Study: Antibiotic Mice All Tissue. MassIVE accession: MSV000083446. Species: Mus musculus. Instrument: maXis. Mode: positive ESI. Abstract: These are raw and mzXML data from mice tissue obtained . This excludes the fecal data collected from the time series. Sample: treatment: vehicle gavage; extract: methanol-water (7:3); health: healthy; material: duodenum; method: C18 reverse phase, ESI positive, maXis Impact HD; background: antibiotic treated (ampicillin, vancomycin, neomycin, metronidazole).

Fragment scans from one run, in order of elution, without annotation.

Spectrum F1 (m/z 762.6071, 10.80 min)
184.0720:100 582.5408:27 282.2731:17 185.0761:13 583.5425:12 600.5352:11 594.5140:8 564.5217:5 265.2664:5 300.2930:5 359.0167:4 253.2645:4

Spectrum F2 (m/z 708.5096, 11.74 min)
607.3889:100 551.3237:82 495.2637:68 663.4509:57 552.3370:34 608.3927:32 664.4590:32 639.4907:29 496.2660:22 640.4987:13 439.1955:10 607.3323:10 665.4732:8 497.2672:7 553.3282:7 665.4445:7 609.3989:7

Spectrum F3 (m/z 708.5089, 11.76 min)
551.3265:100 607.3904:78 495.2649:64 663.4531:51 608.3942:36 552.3309:33 664.4555:24 496.2683:18 639.4976:14 609.3936:10 439.2010:9 665.4541:6 553.3336:5 640.5015:5

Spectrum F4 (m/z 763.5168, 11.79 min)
101.0706:100 184.0724:35 639.4869:31 640.5035:20 97.0774:8 102.1313:5 98.0698:4

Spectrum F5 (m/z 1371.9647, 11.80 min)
708.5089:100 709.5106:46 663.4517:27 664.4565:8 710.5297:7 665.4446:5

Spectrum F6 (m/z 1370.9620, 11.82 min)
708.5155:100 709.5140:43 663.4457:29 664.4528:14 708.3934:13 710.5142:9 709.3449:7 663.3598:7

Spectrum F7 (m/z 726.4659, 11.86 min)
685.4373:100 686.4373:64 687.4319:12 255.0878:7 101.0750:6 685.3567:6 500.9201:6 373.9193:5 639.4264:5 204.0706:5

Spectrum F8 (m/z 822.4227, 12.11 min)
216.9225:100 560.5000:94 226.9502:35 218.9193:34 284.9092:29 294.9388:24 561.5035:24 158.9655:14 562.5188:13 286.9061:10 542.2583:9 208.8884:6 176.0652:5 184.0779:5 135.0029:5 90.9731:5 227.9536:5 685.4531:5 292.9598:4 560.3773:4 481.2675:4

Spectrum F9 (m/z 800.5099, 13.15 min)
148.0028:100 502.2568:75 520.2628:42 538.2790:22 800.5032:16 503.2668:14 521.2763:12 184.0708:11 484.2441:9 486.2376:9 522.3003:7 485.2578:7 676.5064:7 539.2808:7 746.5005:7 504.2487:6 783.4977:6 86.0922:6 149.0079:5 675.5080:5 80.9481:5 396.2630:5
